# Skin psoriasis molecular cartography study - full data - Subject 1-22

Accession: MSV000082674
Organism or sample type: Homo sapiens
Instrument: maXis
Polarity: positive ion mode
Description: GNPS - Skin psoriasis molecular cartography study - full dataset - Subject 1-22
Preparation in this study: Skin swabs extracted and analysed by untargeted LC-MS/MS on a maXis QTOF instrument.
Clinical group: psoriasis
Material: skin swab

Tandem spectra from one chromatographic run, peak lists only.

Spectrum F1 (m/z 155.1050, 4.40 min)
95.0827  336; 109.0669  332; 109.1047  991; 119.0908  323; 134.0929  96; 137.0984  987; 138.0961  306; 138.9070  96; 155.1065  1000

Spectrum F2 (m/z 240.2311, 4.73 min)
125.0336  140; 139.1097  184; 149.0620  169; 166.0961  93; 181.1287  102; 199.1276  165; 240.2294  1000

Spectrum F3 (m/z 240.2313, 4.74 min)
127.1449  47; 183.1705  150; 240.2288  1000

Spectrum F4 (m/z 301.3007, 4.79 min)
183.1777  18; 240.2324  1000; 241.2359  177

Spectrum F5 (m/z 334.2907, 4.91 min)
93.0691  159; 128.1066  198; 132.1048  201; 151.0953  307; 164.1034  45; 219.2076  77; 236.1270  98; 238.2276  151; 277.1731  77; 281.2607  108; 298.2300  101; 298.2743  209; 316.2813  566; 317.2069  87; 317.2886  310; 334.2928  1000

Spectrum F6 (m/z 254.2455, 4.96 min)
93.0694  837; 137.0667  986; 152.9836  540; 155.1053  864; 163.1465  648; 193.1574  1000; 231.0173  203; 232.9763  770; 236.2274  486

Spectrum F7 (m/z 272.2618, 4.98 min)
97.0637  36; 124.1118  27; 181.0307  24; 183.1818  29; 211.1338  34; 211.1724  33; 224.2349  27; 225.2367  78; 232.1478  38; 236.2403  23; 245.1371  27; 254.2458  1000; 254.9752  12; 255.2550  238; 256.2659  26; 257.8266  12; 268.1231  49; 272.2580  111

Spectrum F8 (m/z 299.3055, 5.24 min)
167.0695  52; 176.9908  51; 212.2194  36; 240.2222  45; 244.1693  55; 254.2586  47; 266.1275  39; 267.9018  18; 268.2594  971; 269.2635  194; 270.9602  16; 271.2345  18; 280.2642  74; 282.2867  59; 283.2950  83; 299.3011  1000

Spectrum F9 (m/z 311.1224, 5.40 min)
81.0696  126; 94.0602  103; 139.0704  70; 145.0594  108; 160.0720  53; 173.1199  111; 210.8368  76; 237.1140  73; 268.2612  65; 309.2145  63; 309.3101  99; 311.1237  1000

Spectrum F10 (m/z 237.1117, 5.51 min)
86.0970  119; 119.0487  1000; 137.0572  77; 159.0027  86; 195.1288  110; 196.1368  88; 215.0367  37; 219.1691  93; 235.1692  62; 237.1130  212

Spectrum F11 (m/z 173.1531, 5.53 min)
89.0573  187; 91.0509  101; 97.0658  89; 103.0756  412; 120.9864  106; 150.8965  71; 162.0097  70; 173.1517  1000

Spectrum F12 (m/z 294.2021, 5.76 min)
272.9942  72; 294.2030  1000

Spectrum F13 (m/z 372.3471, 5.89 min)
108.0729  167; 151.0943  110; 161.0010  221; 185.1236  217; 203.1756  135; 219.0975  182; 247.9253  182; 269.2562  107; 275.2607  128; 289.9921  174; 306.3091  288; 318.3227  306; 319.2969  271; 334.3114  235; 336.3304  979; 337.3341  192; 340.2377  214; 354.3342  377; 355.3362  363; 370.2518  82; 372.3425  1000

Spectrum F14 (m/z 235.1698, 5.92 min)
86.0971  1000; 125.0367  944; 130.0187  674; 166.1117  562; 179.1035  831; 189.0413  505; 192.9507  348; 217.1073  494

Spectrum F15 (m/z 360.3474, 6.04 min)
121.1044  127; 176.0353  80; 193.1181  61; 204.0906  76; 216.9674  89; 222.1135  129; 229.1172  76; 239.1276  76; 247.1025  78; 277.1490  65; 282.2773  74; 294.3258  157; 298.3078  82; 301.1319  65; 313.3296  97; 324.3239  137; 327.1867  131; 327.2774  78; 334.1388  30; 338.2278  80; 342.3371  125; 360.3434  1000

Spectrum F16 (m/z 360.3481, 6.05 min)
107.0872  642; 125.0590  727; 307.8927  116; 324.1826  179; 324.3252  1000; 342.3464  537; 343.0642  326; 358.1307  379; 358.2979  379

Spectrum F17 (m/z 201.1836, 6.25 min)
87.0424  131; 89.0630  403; 97.0663  134; 133.9901  104; 141.1232  142; 165.1277  174; 177.9639  134; 184.0669  155; 184.1751  117; 201.1806  1000

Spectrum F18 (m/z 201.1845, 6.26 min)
89.0569  140; 95.0836  172; 104.0818  62; 135.1200  99; 158.1149  50; 163.1483  88; 197.9888  101; 201.1868  1000

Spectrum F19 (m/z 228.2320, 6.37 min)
83.0869  170; 97.0656  192; 142.9685  160; 226.2092  144; 228.2299  1000

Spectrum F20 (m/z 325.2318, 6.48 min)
149.1284  644; 202.1516  835; 240.1183  1000; 267.2668  945; 323.2464  699

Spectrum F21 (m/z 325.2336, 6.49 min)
123.1184  109; 249.1850  53; 308.2466  25; 325.2382  1000

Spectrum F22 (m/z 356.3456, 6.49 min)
95.0166  28; 97.0470  79; 97.0994  82; 117.0656  89; 119.0651  20; 138.9708  75; 142.1685  127; 211.0435  37; 222.1229  69; 251.0990  91; 296.2864  44; 298.2755  72; 303.2215  69; 308.3302  272; 321.1228  61; 331.3142  158; 333.3151  75; 338.3423  1000; 339.3444  460; 340.3399  51; 340.3817  38; 354.3113  79

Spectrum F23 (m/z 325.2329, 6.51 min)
127.1127  112; 169.0623  60; 189.1537  68; 200.0882  95; 215.0369  31; 245.2193  75; 301.1683  79; 303.2803  52; 309.2829  91; 325.2313  1000

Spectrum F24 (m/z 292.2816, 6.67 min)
107.0690  485; 186.0422  168; 208.1317  120; 233.1139  139; 235.1260  69; 265.0607  51; 275.2600  1000; 276.2626  469; 277.2662  208

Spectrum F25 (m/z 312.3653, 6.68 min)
125.1384  39; 169.0347  30; 175.1106  41; 229.1231  34; 230.1413  41; 254.2416  26; 257.2466  60; 272.0227  36; 312.3618  1000

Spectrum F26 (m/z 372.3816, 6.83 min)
116.0712  39; 291.1890  35; 291.9355  63; 297.1852  93; 324.3594  59; 325.3727  87; 336.3654  185; 337.3624  87; 354.3770  457; 355.3786  79; 372.3842  1000

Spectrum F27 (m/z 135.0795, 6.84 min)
107.0510  136; 135.0782  1000

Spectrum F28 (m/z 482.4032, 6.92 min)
89.0579  126; 102.9729  11; 127.1442  43; 133.0846  185; 140.0746  43; 177.1106  48; 191.0981  30; 193.1260  38; 197.2138  21; 221.1419  25; 227.2358  24; 239.1504  25; 271.2699  57; 272.2709  35; 283.1747  121; 284.1862  24; 315.2849  37; 330.1203  18; 333.1956  30; 335.2581  28; 337.2586  26; 339.8745  12; 368.2620  18; 415.3187  25; 421.3452  46; 461.7142  11; 465.3831  1000; 466.3909  223; 467.3721  30; 467.4115  31; 469.4769  24; 480.2807  30; 480.3907  33

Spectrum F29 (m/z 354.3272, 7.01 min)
101.0352  62; 118.0730  28; 121.0660  68; 139.0883  64; 175.1492  60; 191.0962  59; 201.1603  64; 209.1129  70; 245.2388  49; 254.2828  65; 292.1436  85; 313.2815  99; 315.2899  74; 329.2991  42; 331.3003  1000; 332.3085  46; 332.3354  21; 332.4031  48; 332.8546  17; 335.3066  28; 336.3002  48; 338.1815  20; 349.3080  138; 350.3145  120; 352.2978  72

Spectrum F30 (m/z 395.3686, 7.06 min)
81.0670  78; 107.0824  105; 109.0995  152; 111.1264  127; 119.0833  109; 121.1050  145; 125.0951  116; 134.1017  112; 137.1324  138; 145.1002  112; 158.1054  114; 161.1347  112; 173.1332  152; 177.1666  125; 183.1188  116; 187.1446  116; 193.1988  150; 197.0938  107; 213.1721  89; 219.2065  136; 221.1385  89; 222.2181  112; 233.2339  147; 235.1629  85; 241.1824  114; 241.1965  121; 255.1998  94; 263.2812  78; 269.2304  96; 273.2649  85; 287.2798  85; 289.2892  107; 301.3050  103; 314.2864  105; 317.1333  83; 395.3724  1000
